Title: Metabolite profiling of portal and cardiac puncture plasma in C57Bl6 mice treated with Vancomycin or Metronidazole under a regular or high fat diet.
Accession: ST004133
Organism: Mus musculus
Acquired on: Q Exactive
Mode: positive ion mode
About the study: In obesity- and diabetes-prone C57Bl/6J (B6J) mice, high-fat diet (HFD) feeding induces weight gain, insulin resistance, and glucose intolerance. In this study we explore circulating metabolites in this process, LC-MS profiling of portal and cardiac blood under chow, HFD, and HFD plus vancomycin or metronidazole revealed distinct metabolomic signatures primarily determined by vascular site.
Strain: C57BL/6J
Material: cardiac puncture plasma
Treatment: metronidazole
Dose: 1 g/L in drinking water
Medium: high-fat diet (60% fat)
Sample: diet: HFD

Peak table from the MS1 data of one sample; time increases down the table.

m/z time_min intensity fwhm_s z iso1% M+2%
640.129 1.90 1.8e5 2 - - -
232.153 1.90 2.3e6 2 - - -
209.077 1.90 2.0e6 2 - - -
318.225 1.90 1.9e6 2 1 20 -
133.064 1.90 6.2e5 2 - - -
414.318 1.90 5.6e5 2 1 30 -
260.148 1.90 5.5e5 3 - - -
303.178 1.90 4.8e5 4 - - -
97.064 1.90 4.4e5 3 - - -
393.162 1.90 4.2e5 1 - - -
297.204 1.90 3.7e5 2 - - -
401.250 1.90 3.7e5 2 - - -
448.230 1.90 3.3e5 2 - - -
459.256 1.90 2.3e5 4 - - -
200.091 1.90 1.8e5 2 - - -
403.193 1.90 1.7e5 2 - - -
414.171 1.91 1.4e6 2 1 23 -
432.182 1.91 1.1e6 2 1 29 -
313.160 1.91 9.3e5 3 - - -
237.147 1.91 9.1e5 3 - - -
118.064 1.91 7.7e5 8 - - -
359.203 1.91 5.2e5 2 - - -
233.173 1.91 4.3e5 2 - - -
464.281 1.91 3.7e5 2 - - -
221.054 1.91 3.5e5 1 - - -
387.234 1.91 3.2e5 3 - - -
181.121 1.91 2.9e5 6 - - -
197.080 1.91 2.7e5 4 - - -
345.188 1.91 2.6e5 2 - - -
403.146 1.91 2.5e5 1 - - -
385.183 1.91 2.1e5 2 - - -
259.208 1.91 2.1e5 3 - - -
627.239 1.91 2.0e5 4 - - -
101.023 1.91 2.0e5 1 - - -
95.085 1.91 1.8e6 3 - - -
105.069 1.91 1.1e6 2 - - -
336.323 1.91 8.6e5 2 - - -
125.059 1.91 8.2e5 3 - - -
177.090 1.91 7.8e5 5 - - -
127.111 1.91 6.3e5 2 - - -
79.054 1.91 5.2e5 3 - - -
346.165 1.91 5.0e5 2 - - -
166.085 1.91 4.0e5 3 - - -
508.204 1.91 3.5e5 3 - - -
373.219 1.91 3.3e5 3 - - -
152.070 1.91 3.0e5 7 - - -
255.111 1.92 2.4e6 2 - - -
155.069 1.92 2.2e6 5 - - -
137.059 1.92 1.5e6 5 - - -
195.101 1.92 1.1e6 5 1 17 -
81.069 1.92 1.1e6 3 - - -
283.188 1.92 9.0e5 2 - - -
247.189 1.92 5.9e5 2 - - -
347.157 1.92 5.2e5 3 - - -
422.381 1.92 4.5e5 2 - - -
191.106 1.92 3.5e5 2 - - -
377.323 1.92 2.2e5 3 - - -
229.106 1.92 2.1e5 2 - - -
346.145 1.92 2.0e5 3 - - -
173.080 1.92 2.8e6 6 1 8 -
277.162 1.92 2.7e6 2 1 14 -
76.272 1.92 1.9e6 1 - - -
248.147 1.92 1.1e6 4 - - -
294.189 1.92 1.0e6 2 - - -
408.365 1.92 8.8e5 2 - - -
257.137 1.92 8.4e5 6 - - -
394.350 1.92 8.2e5 3 1 28 -
363.307 1.92 4.8e5 2 - - -
127.075 1.92 4.6e5 6 - - -
210.111 1.92 4.5e5 3 - - -
172.132 1.92 4.3e5 6 - - -
149.095 1.92 3.0e5 5 - - -
183.137 1.92 2.7e5 3 - - -
229.178 1.92 2.1e5 1 - - -
391.339 1.92 2.1e5 1 - - -
178.085 1.92 2.0e5 3 - - -
201.147 1.92 1.8e5 3 - - -
640.123 1.92 1.7e5 3 - - -
244.189 1.93 2.3e6 2 1 16 -
253.118 1.93 1.9e6 2 - - -
243.121 1.93 1.9e6 5 1 15 -
289.162 1.93 1.9e6 2 - - -
380.334 1.93 1.4e6 2 1 24 -
269.173 1.93 1.3e6 5 1 14 -
700.565 1.93 1.3e6 2 1 43 -
234.132 1.93 1.2e6 3 - - -
389.151 1.93 9.6e5 2 1 20 40
738.527 1.93 9.5e5 2 1 44 -
139.074 1.93 9.4e5 5 - - -
253.141 1.93 9.2e5 12 - - -
280.173 1.93 8.7e5 2 - - -
193.158 1.93 8.1e5 2 - - -
167.069 1.93 7.9e5 8 - - -
76.384 1.93 7.5e5 2 - - -
424.360 1.93 6.9e5 2 - - -
326.303 1.93 6.4e5 2 - - -
198.075 1.93 5.9e5 2 - - -
438.376 1.93 5.7e5 2 - - -
708.445 1.93 5.7e5 2 1 43 -
452.391 1.93 5.5e5 2 - - -
328.318 1.93 4.9e5 2 - - -
783.583 1.93 4.5e5 2 - - -
205.106 1.93 4.5e5 2 - - -
784.658 1.93 4.5e5 2 - - -
306.188 1.93 4.4e5 3 - - -
377.168 1.93 4.1e5 1 - - -
734.571 1.93 4.1e5 1 - - -
215.163 1.93 3.8e5 2 - - -
472.225 1.93 3.8e5 2 - - -
359.121 1.93 3.5e5 2 - - -
279.091 1.93 3.4e5 2 - - -
285.129 1.93 3.4e5 1 - - -
543.372 1.93 3.3e5 1 - - -
299.145 1.93 3.3e5 2 - - -
458.344 1.93 3.2e5 2 - - -
179.142 1.93 2.9e5 1 - - -
405.126 1.93 2.7e5 2 - - -
482.402 1.93 2.7e5 2 - - -
111.080 1.93 2.7e5 3 - - -
718.576 1.93 2.7e5 1 - - -
559.170 1.93 2.6e5 2 - - -
496.269 1.93 2.5e5 3 - - -
447.307 1.93 2.4e5 2 - - -
682.554 1.93 2.4e5 2 - - -
613.260 1.93 2.3e5 2 - - -
415.076 1.93 2.2e5 2 - - -
489.206 1.93 2.1e5 1 - - -
494.189 1.93 1.9e5 2 - - -
496.417 1.93 1.9e5 2 - - -
293.193 1.93 1.9e5 2 - - -
80.759 1.93 1.8e5 2 - - -
301.116 1.93 2.6e6 3 1 20 -
333.142 1.93 2.3e6 2 1 20 -
755.553 1.93 2.0e6 2 1 53 13
226.179 1.93 1.7e6 2 1 16 -
263.147 1.93 1.5e6 2 - - -
153.090 1.93 1.5e6 7 - - -
668.453 1.93 1.5e6 2 1 40 -
163.132 1.93 9.6e5 133 - - -
361.137 1.93 8.9e5 3 1 21 -
370.059 1.93 7.8e5 2 - - -
209.116 1.93 7.1e5 8 - - -
256.225 1.93 7.1e5 2 - - -
242.210 1.93 6.2e5 3 - - -
462.264 1.93 5.4e5 2 1 35 -
300.287 1.93 4.0e5 2 - - -
353.229 1.93 4.0e5 3 - - -
175.147 1.93 3.8e5 2 - - -
76.382 1.93 3.4e5 2 - - -
511.346 1.93 3.4e5 2 - - -
344.093 1.93 3.3e5 3 - - -
468.386 1.93 3.2e5 1 - - -
261.131 1.93 3.2e5 5 - - -
405.260 1.93 3.2e5 2 - - -
244.225 1.93 3.0e5 2 - - -
436.230 1.93 2.9e5 2 - - -
256.189 1.93 2.8e5 2 - - -
503.312 1.93 2.7e5 2 - - -
645.286 1.93 2.6e5 2 - - -
386.140 1.93 2.6e5 3 - - -
197.152 1.93 2.6e5 3 - - -
278.158 1.93 2.3e5 3 - - -
366.318 1.93 2.3e5 2 - - -
156.073 1.93 2.2e5 3 - - -
416.064 1.93 2.2e5 2 - - -
219.157 1.93 2.1e5 2 - - -
324.287 1.93 1.9e5 2 - - -
102.709 1.93 1.8e5 2 - - -
235.152 1.93 1.8e5 2 - - -
313.116 1.93 1.7e5 3 - - -
181.025 1.93 2.3e6 3 1 7 -
198.051 1.93 1.8e6 3 - - -
426.318 1.93 1.8e6 2 1 26 -
76.271 1.93 1.3e6 2 - - -
347.219 1.93 1.2e6 2 - - -
342.064 1.93 9.4e5 2 - - -
211.168 1.93 8.1e5 2 - - -
173.116 1.93 7.1e5 10 - - -
394.219 1.93 6.2e5 2 - - -
167.106 1.93 5.2e5 6 - - -
389.266 1.93 4.6e5 3 - - -
302.230 1.93 4.1e5 3 - - -
154.085 1.93 3.9e5 2 - - -
200.163 1.93 3.7e5 2 - - -
345.142 1.93 3.5e5 2 - - -
212.090 1.93 3.5e5 3 - - -
673.280 1.93 2.4e5 3 - - -
171.614 1.93 2.3e5 2 - - -
466.407 1.93 2.0e5 2 - - -
121.100 1.93 1.8e5 5 - - -
246.058 1.94 1.5e6 2 - - -
258.057 1.94 9.6e5 3 - - -
424.302 1.94 9.5e5 2 1 26 -
391.281 1.94 6.9e5 3 - - -
373.271 1.94 6.3e5 3 1 26 -
287.194 1.94 5.8e5 2 - - -
531.307 1.94 5.6e5 2 1 33 -
172.169 1.94 4.6e5 2 - - -
232.042 1.94 4.5e5 2 - - -
407.276 1.94 4.2e5 2 - - -
